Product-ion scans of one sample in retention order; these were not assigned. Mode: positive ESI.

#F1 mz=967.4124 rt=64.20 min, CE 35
886.1265 100
948.7217 62

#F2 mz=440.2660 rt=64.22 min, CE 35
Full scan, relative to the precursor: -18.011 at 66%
422.1133 100
398.2062 39
244.9380 34
171.1878 26
133.0470 25
411.4668 22
382.3039 19
163.1588 19
192.9364 17
404.0378 17

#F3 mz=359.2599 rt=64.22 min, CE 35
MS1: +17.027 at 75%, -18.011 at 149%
341.2620 100
196.9641 5
247.2814 5
315.0609 5
251.0755 4
301.0959 4
342.1593 4
242.8181 3
153.0822 3
253.2939 2

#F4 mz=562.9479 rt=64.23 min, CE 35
475.8558 100
545.1661 75
212.1691 37
527.1616 18

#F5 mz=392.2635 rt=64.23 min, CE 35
148.9284 100
374.2512 75
280.1260 44
150.0676 36
342.9776 35
167.9062 29
357.2168 29
166.9451 21
325.2329 16
251.3033 14

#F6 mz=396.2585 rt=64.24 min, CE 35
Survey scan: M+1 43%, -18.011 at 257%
378.1386 100
369.8978 21
378.8629 15
372.3517 12
393.0728 9
125.0125 9
153.9715 8
360.0935 7
355.3805 7
122.9664 6

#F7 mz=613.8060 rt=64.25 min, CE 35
526.4909 100
545.0316 98
596.6192 68
517.9703 49
478.9158 42
391.7765 41
534.3770 39

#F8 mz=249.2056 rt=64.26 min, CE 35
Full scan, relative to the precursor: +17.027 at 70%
173.0366 100
114.8681 26
230.9854 8
174.8291 6
100.9260 5
191.0714 4
116.9461 4
189.1443 4

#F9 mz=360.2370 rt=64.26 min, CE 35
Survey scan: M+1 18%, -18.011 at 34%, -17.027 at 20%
342.2511 100
343.2328 34
197.1395 25
231.0534 23
311.1395 21
175.1936 20
315.0844 18
251.0719 18
149.1507 17
329.0605 16

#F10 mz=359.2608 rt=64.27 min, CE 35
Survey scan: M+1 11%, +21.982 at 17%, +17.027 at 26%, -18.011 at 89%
341.1867 100
323.3954 30
204.9285 14
329.7989 14
339.2586 13
332.0665 11
298.1219 9
154.8186 8
310.0891 7
179.0719 7

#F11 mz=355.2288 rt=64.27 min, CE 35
337.2881 100
313.9322 24
319.3790 8
346.8740 4
261.2968 4
201.1422 3

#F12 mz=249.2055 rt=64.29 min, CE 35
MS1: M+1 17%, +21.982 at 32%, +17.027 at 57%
172.9675 100
114.8692 29
116.9300 16
230.8590 9
101.1013 7
174.9424 6
202.8544 5
133.0095 4
190.9848 4
69.0160 3

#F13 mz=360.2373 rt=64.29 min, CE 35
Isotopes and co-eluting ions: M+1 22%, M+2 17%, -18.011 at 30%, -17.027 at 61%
324.8202 100
233.1318 91
145.0993 58
311.1338 56
271.0350 52
289.3280 42
207.2019 41
221.1370 39
235.2041 39
155.0955 37

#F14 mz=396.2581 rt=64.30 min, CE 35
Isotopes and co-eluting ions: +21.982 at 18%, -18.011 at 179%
378.2422 100
321.9125 18
360.3046 18
320.1558 17
336.3804 13
337.2150 12
123.0358 12
350.2502 10
338.3354 8
250.0994 6

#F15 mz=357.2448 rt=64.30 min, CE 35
341.2586 100
327.3394 5
292.1478 3
288.0351 3
197.0746 2
309.2488 2

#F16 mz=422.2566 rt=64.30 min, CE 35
337.2075 100
404.2780 87
387.1569 51
391.2952 47
369.3146 31
405.0635 29
255.1513 28
187.1296 19
359.0352 16
157.1578 14

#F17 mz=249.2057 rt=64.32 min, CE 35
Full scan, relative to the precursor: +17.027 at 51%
173.0214 100
231.1018 18
115.0920 16
100.8664 6
174.9332 6
193.0618 3

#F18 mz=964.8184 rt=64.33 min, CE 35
457.3685 100
935.8550 45
960.2744 44
932.9481 30
276.8884 9

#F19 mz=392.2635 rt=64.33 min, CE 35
149.0007 100
279.9206 90
374.0689 86
279.0909 86
150.1332 76
320.2986 64
239.2595 58
127.9025 52
356.8577 51
121.0643 47

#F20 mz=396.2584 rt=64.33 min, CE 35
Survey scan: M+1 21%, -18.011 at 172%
378.2242 100
379.2934 62
355.2628 28
324.9788 22
245.2585 20
289.3328 18
333.3677 18
310.1418 15
298.2928 10
296.0787 9

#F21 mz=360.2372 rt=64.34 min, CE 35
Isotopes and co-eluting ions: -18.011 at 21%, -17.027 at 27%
311.0842 100
307.1942 80
127.0806 56
199.2364 54
209.1501 54
228.1084 53
155.0874 51
197.1796 46
289.1942 42
147.0997 36

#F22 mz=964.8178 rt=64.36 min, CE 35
527.2856 100

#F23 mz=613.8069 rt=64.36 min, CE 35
594.3817 100
596.0406 79
555.6135 63
546.1600 49
376.0453 45
466.1508 39
595.1629 19
524.3486 19
358.2770 16
590.1085 11

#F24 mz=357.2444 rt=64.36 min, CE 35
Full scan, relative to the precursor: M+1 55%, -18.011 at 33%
339.2375 100
321.2304 7

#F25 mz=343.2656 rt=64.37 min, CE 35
325.3597 100
307.2597 4
298.9844 3
326.3514 3
283.2112 2

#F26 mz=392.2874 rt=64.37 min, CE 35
375.0738 100
150.0144 62
280.1012 55
343.4222 48
197.1028 39
374.1991 30
225.0471 27
178.1679 27
175.0536 25
332.3915 22

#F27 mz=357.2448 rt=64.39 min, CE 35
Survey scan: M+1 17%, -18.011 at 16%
339.3314 100
321.2601 8
315.8986 6
245.2779 3
315.0961 3
322.2634 2
149.1894 2

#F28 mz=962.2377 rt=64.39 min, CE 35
531.7740 100

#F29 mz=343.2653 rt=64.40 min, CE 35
325.2997 100
307.0887 2

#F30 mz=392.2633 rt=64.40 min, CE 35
150.0534 100
262.0126 71
374.4580 65
149.1252 64
167.0273 42
351.3794 41
302.0594 40
223.2354 37
279.8246 35
331.4021 33

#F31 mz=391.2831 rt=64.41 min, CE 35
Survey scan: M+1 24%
279.0213 100
148.9714 72
360.9152 50
260.8310 38
306.0820 30
214.8134 24
279.9533 23
269.0606 23
146.8414 21
118.9743 21

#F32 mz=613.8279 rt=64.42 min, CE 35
517.9866 100
595.3441 91
440.9792 70
571.9361 59
596.2835 53
486.2755 48
516.4147 44
597.2916 44
565.0433 37
578.2338 33

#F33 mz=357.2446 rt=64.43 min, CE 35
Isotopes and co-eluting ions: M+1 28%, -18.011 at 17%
339.3356 100
321.2072 11
308.1982 4
199.0378 3
265.1364 3
315.8477 3
263.1814 2
273.9783 2

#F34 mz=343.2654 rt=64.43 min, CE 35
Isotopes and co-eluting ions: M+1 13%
325.2222 100
294.2759 3
312.3450 2
307.2664 2
326.1158 2

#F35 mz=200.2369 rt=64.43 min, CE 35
158.9533 100
70.9030 26
84.9140 16
181.9374 15
176.8494 3
157.8396 3
191.0833 2

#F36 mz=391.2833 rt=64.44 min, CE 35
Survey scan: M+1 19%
148.8892 100
166.9678 96
149.9830 61
343.0134 48
335.3165 40
292.1658 30
361.0380 27
374.9847 27
248.8636 25
185.0719 22

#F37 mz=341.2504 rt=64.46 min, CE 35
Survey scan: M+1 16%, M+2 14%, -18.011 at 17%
323.2708 100
295.0862 5
146.9016 4
247.1805 4
211.1522 3
187.0215 3
281.2776 3
259.2993 3
241.1042 2
266.9984 2

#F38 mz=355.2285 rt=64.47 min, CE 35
337.2762 100
313.6699 25
295.1345 5
346.7654 4
243.2048 3
225.0448 3
213.0922 2
309.3211 2
253.2358 2

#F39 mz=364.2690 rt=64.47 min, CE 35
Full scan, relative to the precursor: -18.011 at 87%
346.1812 100
223.0929 19
156.9028 17
112.9594 15
335.6934 12
332.9134 11
295.3355 9
247.9878 9
110.9681 8
122.9871 8

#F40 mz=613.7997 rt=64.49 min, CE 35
585.8582 100
566.9763 70
411.2974 58
599.8780 45
327.2278 40
334.1346 39
441.5259 24

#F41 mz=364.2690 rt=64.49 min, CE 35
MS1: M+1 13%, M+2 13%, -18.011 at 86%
346.2131 100
328.6810 46
220.8658 23
320.3947 23
315.0101 22
123.0715 22
181.0480 16
245.9722 14
305.3214 13
300.8304 9

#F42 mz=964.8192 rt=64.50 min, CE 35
946.5144 100
871.1735 24

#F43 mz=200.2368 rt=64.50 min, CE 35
158.9029 100
183.1459 30
139.0120 5
97.0890 2

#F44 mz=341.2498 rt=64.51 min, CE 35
323.2437 100
305.2434 4
187.0705 3
189.0561 3
135.1702 3
247.0685 2

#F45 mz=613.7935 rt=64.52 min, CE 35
568.2740 100
595.3159 64
532.1120 30
493.4012 24
557.6428 21
498.1980 20
177.0407 10

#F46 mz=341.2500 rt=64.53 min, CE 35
323.2241 100
247.2615 3
149.1059 3
263.1866 2
267.1534 2
177.2113 2
134.9620 2
175.2236 2
203.1686 2

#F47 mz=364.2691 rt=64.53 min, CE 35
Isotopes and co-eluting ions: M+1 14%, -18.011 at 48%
346.2055 100
347.3023 52
355.2461 29
229.1495 21
277.1477 20
193.2014 19
323.2983 19
106.9044 18
203.1376 16
222.9409 14

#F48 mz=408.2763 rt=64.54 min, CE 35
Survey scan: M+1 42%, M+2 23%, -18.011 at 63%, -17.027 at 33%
391.3152 100
390.4383 89
343.2834 28
201.1171 27
346.1858 21
235.2144 21
159.0907 19
220.0321 18
384.7138 15
271.1583 14

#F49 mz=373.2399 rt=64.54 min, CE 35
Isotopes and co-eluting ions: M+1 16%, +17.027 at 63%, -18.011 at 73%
355.1889 100
332.2173 26
327.3723 25
220.8568 17
253.0917 13
183.1229 11
355.9805 11
330.1151 9
204.9159 8
319.1483 6

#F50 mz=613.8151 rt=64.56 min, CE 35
567.3714 100
311.2600 77
423.4636 68
577.2122 62
509.2134 56
535.9703 41
507.8254 40
596.2794 37
595.0187 27
385.2140 27

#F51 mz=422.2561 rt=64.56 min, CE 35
402.7728 100
404.0511 98
123.1367 38
387.3480 26
376.2962 25
337.3925 22
247.2662 16
358.6620 15
205.2211 12
282.9343 12

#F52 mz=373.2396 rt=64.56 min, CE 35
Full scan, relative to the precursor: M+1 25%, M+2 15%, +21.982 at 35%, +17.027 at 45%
355.2053 100
281.2816 16
326.9825 14
356.2241 12
359.6502 10
310.2147 10
337.3770 10
361.3577 8
279.0627 8
332.1108 5

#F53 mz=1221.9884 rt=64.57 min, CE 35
990.2883 100
1090.0314 87
1090.9866 51
780.3079 28
766.0911 26
655.4166 21
566.0950 19
878.5819 14
978.0394 14
1070.4536 12

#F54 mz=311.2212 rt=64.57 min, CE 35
293.1671 100
275.3439 12
253.2187 7
265.2917 5
213.1420 3
267.0391 3
223.2730 3
294.2320 3
179.0778 3
177.0457 2

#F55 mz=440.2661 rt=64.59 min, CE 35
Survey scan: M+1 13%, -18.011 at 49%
326.2043 100
422.3687 72
196.0268 58
317.3137 43
336.1967 36
370.1308 33
382.1007 28
380.4236 26
353.3875 21
282.2238 17

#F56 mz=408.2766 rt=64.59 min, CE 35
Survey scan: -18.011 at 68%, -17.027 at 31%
391.2036 100
366.9678 20
349.1112 14
323.2973 11
167.1198 10
143.0732 9
341.4139 8
389.9284 6
305.0448 6
221.0047 6

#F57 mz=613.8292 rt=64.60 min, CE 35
213.0111 100
577.0399 57
595.9597 36
553.3035 27

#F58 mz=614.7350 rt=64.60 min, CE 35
596.0651 100
526.7496 50
597.7072 42
483.2640 32
365.2921 20

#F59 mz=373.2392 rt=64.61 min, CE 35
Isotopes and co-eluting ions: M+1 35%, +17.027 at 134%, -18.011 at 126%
355.1503 100
327.2440 24
337.3490 20
356.1819 13
319.2124 12
364.8855 11
332.0286 11
281.3074 10
257.1396 8
345.3463 7

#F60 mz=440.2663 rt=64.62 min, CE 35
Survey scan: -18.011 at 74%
422.0379 100
352.7663 70
311.2897 55
399.0858 47
335.1510 40
159.1920 35
193.0354 30
267.2751 29
195.1685 23
391.0928 19

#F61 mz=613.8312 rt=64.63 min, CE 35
595.2724 100
598.5629 83
551.2452 62
459.6987 57
596.1110 47
439.7228 45
367.6956 34
555.4676 33
437.1166 31
457.7682 31

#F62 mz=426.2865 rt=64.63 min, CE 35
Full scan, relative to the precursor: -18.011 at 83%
408.0176 100
409.0495 48
373.1316 26
357.1543 14
391.2102 11
381.4486 5
385.4722 4

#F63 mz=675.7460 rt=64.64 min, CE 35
537.2416 100
422.1793 79
633.1428 73
615.3470 43
656.8834 23

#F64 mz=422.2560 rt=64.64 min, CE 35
404.3371 100
369.3351 50
161.0325 33
261.1064 30
337.3239 29
277.1045 22
387.3146 21
405.3773 21
132.9983 21
310.9857 21

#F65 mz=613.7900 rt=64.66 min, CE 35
413.4202 100
357.3325 95
595.3633 95
564.4003 81
567.0602 61
596.1744 55
455.0792 45
568.4244 44
599.8349 22
338.0069 21

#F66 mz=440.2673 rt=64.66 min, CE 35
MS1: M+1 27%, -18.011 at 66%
422.3698 100
405.2520 35
412.2787 31
307.8296 30
313.3535 29
397.9056 28
299.3042 27
404.4527 24
197.1087 19
270.9995 19

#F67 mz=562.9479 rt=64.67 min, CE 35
244.2792 100
373.3755 94
531.1642 70
491.4866 66
544.9756 64
527.0452 53
435.1097 50
516.2059 48
480.5495 48
274.9362 36

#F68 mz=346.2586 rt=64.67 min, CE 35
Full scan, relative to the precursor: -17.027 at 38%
275.3322 100
328.2220 67
310.9362 64
329.0939 52
314.9146 42
239.0386 41
283.2202 38
300.9109 29
293.3156 23
177.1011 14

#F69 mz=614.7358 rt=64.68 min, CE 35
597.4654 100
596.5651 90
520.2192 60
501.0039 50
606.1740 50
583.9371 47
496.1289 44
585.4150 43
406.4208 42
421.0876 40

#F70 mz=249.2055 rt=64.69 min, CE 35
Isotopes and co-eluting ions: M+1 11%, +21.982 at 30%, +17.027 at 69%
172.9368 100
114.8549 42
231.0072 19
116.9662 12
174.8960 7
101.0047 5
191.0381 4
132.9581 4
187.2000 4
167.0994 3

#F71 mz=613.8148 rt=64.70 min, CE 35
573.1017 100
313.9761 67
595.7946 49
513.4430 48
579.4341 46
399.0427 36
539.3345 35
318.0288 29
572.3378 29
474.5092 25

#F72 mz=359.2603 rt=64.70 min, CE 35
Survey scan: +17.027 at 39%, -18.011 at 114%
341.2509 100
251.2391 9
121.1230 4
301.1848 3
324.2282 3
296.3199 3
342.1933 3
337.8358 3
233.2490 3
136.9775 3

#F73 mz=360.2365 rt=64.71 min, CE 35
324.8062 100
253.1617 53
266.9893 36
207.1843 29
230.0673 17
263.2052 15
247.1066 14
343.1701 13
318.9334 13
173.1815 13

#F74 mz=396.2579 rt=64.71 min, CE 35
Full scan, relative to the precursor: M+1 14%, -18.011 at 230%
378.2686 100
235.0296 43
388.9905 35
332.0638 33
246.0109 28
292.1361 27
309.8924 22
355.3215 20
282.8470 17
277.9520 17

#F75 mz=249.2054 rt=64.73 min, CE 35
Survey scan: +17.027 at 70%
172.8438 100
114.9378 31
231.0376 15
116.9318 10
100.8738 8
174.9185 3
193.0964 3
203.0493 3
160.9738 2

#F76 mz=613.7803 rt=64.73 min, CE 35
604.7227 100
595.2076 52
596.0153 49
474.4626 36
508.8768 32
577.2903 23
462.4161 14
596.7154 12
525.3138 11
463.0997 8

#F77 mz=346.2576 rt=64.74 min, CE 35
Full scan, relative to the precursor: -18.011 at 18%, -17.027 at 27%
293.3652 100
311.2929 57
328.2393 35
279.3377 34
289.9181 24
277.2068 20

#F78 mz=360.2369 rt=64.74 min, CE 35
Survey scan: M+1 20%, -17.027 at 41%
342.2990 100
289.3072 50
343.1677 46
311.2236 37
249.2458 30
341.1120 26
300.1944 24
325.3398 22
237.1937 20
201.0807 16

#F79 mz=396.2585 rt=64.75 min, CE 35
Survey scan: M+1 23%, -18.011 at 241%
378.3121 100
360.9671 22
223.1304 17
379.2149 13
237.2447 12
350.3326 10
355.0950 10
339.0918 10
338.3914 10
279.8312 9

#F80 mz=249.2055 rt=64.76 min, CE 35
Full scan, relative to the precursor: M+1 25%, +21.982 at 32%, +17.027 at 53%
172.9097 100
114.8388 31
230.9902 19
116.8863 10
174.9400 8
100.8563 8
134.9413 3
132.8853 3
190.9271 2
143.0935 2

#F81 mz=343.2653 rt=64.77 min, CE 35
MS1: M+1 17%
325.2990 100
269.2061 5
226.9718 4
326.2196 4
187.1233 3
184.8814 3
307.2508 3

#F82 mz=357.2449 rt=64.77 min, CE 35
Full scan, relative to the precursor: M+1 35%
339.2873 100
340.2498 2

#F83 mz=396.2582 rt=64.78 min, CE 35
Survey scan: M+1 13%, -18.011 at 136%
378.1191 100
379.3909 31
386.7785 27
361.3388 11
365.0423 11
125.1027 11
251.1524 9
198.2305 9
353.0112 8
350.1646 8

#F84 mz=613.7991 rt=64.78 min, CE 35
594.9991 100
520.9291 78
525.7834 46
385.0638 34
345.9739 22
556.2835 18
281.0670 16
285.1019 14
225.1785 14

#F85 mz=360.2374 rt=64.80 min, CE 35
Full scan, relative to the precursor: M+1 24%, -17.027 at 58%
324.9236 100
271.3413 64
275.2674 46
311.3855 38
247.0169 27
251.1335 17
167.0701 15
191.0933 12
185.1270 10
207.1263 9

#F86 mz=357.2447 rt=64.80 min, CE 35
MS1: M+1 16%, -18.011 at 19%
339.2889 100
321.3070 10
245.1080 3

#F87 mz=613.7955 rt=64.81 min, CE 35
595.7833 100
367.0293 78
585.9810 56
577.4211 47
344.2259 35
500.2551 31
471.8679 27
379.1830 26
572.0337 18
558.8627 17

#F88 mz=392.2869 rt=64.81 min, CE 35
149.9668 100
149.0940 85
184.2007 80
133.0247 22
262.0347 21
325.1261 17
373.8578 16
272.7868 16
371.7305 10
311.8239 9

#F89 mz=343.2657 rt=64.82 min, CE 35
325.2784 100
299.0215 3
308.2603 3
247.2313 2
219.1371 2

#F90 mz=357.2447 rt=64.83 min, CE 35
339.2486 100
321.3545 9
340.1747 5
189.0328 4
245.2248 4
297.2695 4
341.8812 2
149.1125 2

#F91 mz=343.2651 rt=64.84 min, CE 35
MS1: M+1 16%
325.3225 100
308.0917 5
306.9489 2
146.0427 2
210.7975 2

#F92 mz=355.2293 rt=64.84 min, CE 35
337.2632 100
261.2515 6
195.1804 3
319.2583 3
243.2544 2
320.0044 2

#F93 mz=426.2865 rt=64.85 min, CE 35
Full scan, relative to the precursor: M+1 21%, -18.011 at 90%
408.2050 100
383.2278 25
409.6556 21
357.2157 20
381.2725 17
264.1172 15
385.1165 13
411.3036 13
403.0912 12
182.8658 10

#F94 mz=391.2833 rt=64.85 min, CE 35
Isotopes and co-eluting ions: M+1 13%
148.8835 100
150.0002 56
166.8025 41
373.7857 40
374.4448 28
343.1801 22
150.9990 17
212.0712 15
169.1506 13
360.9667 11

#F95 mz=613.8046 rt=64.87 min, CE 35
577.3925 100
595.2820 79
537.0640 62
469.2314 43
568.0521 38
604.0837 37
383.4376 34
406.1112 30
595.9724 28
570.2095 28

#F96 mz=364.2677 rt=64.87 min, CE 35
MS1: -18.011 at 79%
346.0228 100
173.0803 47
135.0887 31
277.3051 24
189.0419 24
164.9506 20
153.0060 19
163.0691 17
142.9083 17
257.1087 17

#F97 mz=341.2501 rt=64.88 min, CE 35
323.3246 100
149.0415 9
247.2642 5
178.0028 5
305.6711 4
235.0658 3
219.2068 3
168.9941 3
121.1598 3
324.3993 3

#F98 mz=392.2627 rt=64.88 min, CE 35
148.9750 100
279.1061 71
173.1375 54
343.2005 47
249.2389 35
150.0942 34
291.3107 27
233.2776 22
151.1083 21
231.2440 20

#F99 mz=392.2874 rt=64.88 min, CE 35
148.9981 100
280.0125 30
150.0656 30
356.9715 25
343.3318 19
178.9796 18
375.2802 17
210.9600 17
374.3067 15
336.1618 12

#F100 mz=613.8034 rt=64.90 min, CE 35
595.0986 100
596.2693 35
603.8851 35
554.2184 23
438.9333 22
588.0209 22
419.2006 18
411.1015 17
558.8683 15
341.4155 12

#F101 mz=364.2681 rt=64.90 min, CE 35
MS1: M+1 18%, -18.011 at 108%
345.9492 100
217.1772 51
323.1272 21
153.0206 14
261.0937 13
204.9980 10
225.1763 9
163.1734 7
169.0369 7

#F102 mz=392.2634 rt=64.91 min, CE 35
148.8743 100
279.8716 85
149.9697 63
243.0772 32
185.2297 29
166.8490 24
374.4609 22
375.2845 21
383.3293 20
175.1311 17

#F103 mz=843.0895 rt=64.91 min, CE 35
825.5425 100
824.9184 99
700.8937 51
583.0688 25

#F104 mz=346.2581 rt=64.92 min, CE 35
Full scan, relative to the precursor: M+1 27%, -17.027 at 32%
328.3453 100
275.0347 49
292.9688 30
173.0067 22
289.0890 21
297.0559 19
306.2192 16
193.1133 16
269.1542 14
257.7618 14

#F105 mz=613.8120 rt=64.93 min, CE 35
395.1530 100
323.0581 54
569.6354 54
206.7761 39
311.2784 21

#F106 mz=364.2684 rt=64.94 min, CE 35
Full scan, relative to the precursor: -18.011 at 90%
346.3515 100
347.3334 28
221.1943 28
328.7006 24
237.0636 15
355.9511 14
305.2881 13
278.3465 10
161.0053 9
322.0055 9

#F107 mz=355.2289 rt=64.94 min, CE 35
337.2787 100
313.8315 28
319.2986 7
239.0855 4
314.8470 4
260.9930 4
224.7865 3
327.3199 3
295.0727 3
189.0323 3

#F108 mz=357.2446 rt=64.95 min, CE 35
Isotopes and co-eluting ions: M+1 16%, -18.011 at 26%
341.2804 100
251.1722 14
323.3535 13
301.1668 6
310.2470 5
315.3257 5
306.0369 4
330.9032 4
265.0559 3
342.1161 2

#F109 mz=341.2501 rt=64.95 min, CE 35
323.2465 100
247.2661 4
305.1282 3
149.0239 3
295.1358 3
324.3727 3
108.9993 3
279.1940 2
211.1315 2
299.2328 2

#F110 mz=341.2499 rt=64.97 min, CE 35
323.3801 100
266.2029 9
157.0826 7
123.0605 5
199.1980 5
297.1592 5
299.2071 4
324.1477 3
273.2258 2
265.1389 2

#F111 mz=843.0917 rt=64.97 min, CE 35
766.8886 100
438.4268 43
817.9201 41
689.1837 31
617.1984 20

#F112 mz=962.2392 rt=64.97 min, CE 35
950.3894 100
379.9790 56
926.3270 13

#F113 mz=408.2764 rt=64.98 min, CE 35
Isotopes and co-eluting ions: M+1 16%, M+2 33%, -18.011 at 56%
391.1594 100
389.8957 80
293.1028 49
353.0502 47
389.0142 35
373.6596 26
354.9221 25
275.9214 19
265.1606 19
288.8888 12

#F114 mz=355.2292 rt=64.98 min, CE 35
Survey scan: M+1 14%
337.2754 100
313.8882 28
294.0844 17
283.2252 8
285.0065 8
277.3260 5
319.3779 4
241.0702 3
328.3028 3
112.9123 3

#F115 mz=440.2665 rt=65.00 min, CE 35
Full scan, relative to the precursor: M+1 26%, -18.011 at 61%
422.1179 100
399.0073 48
403.7382 33
269.2322 26
383.3172 25
143.0790 21
183.0995 18
240.0014 16
421.1584 15
423.1723 15

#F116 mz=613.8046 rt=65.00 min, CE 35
520.2312 100
593.1503 78
595.4128 63
553.1428 59
596.5287 42
370.0829 33
481.5903 31
568.4644 28
516.0946 22
458.3546 22

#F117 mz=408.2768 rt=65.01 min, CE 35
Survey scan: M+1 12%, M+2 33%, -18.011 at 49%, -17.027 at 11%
391.2293 100
390.3217 30
340.7264 29
376.3717 23
337.0773 18
156.9857 12
285.2066 12
264.9595 11
384.9563 11
183.0747 8

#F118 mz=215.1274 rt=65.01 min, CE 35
197.0498 100
96.9267 77
181.0396 61
122.9948 25
198.1422 22
137.0814 17
154.9930 16
130.9615 15
121.0146 14
95.0239 9

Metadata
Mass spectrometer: LTQ-FT (Thermo Fisher Scientific)
Sample: blank or medium control
Dataset: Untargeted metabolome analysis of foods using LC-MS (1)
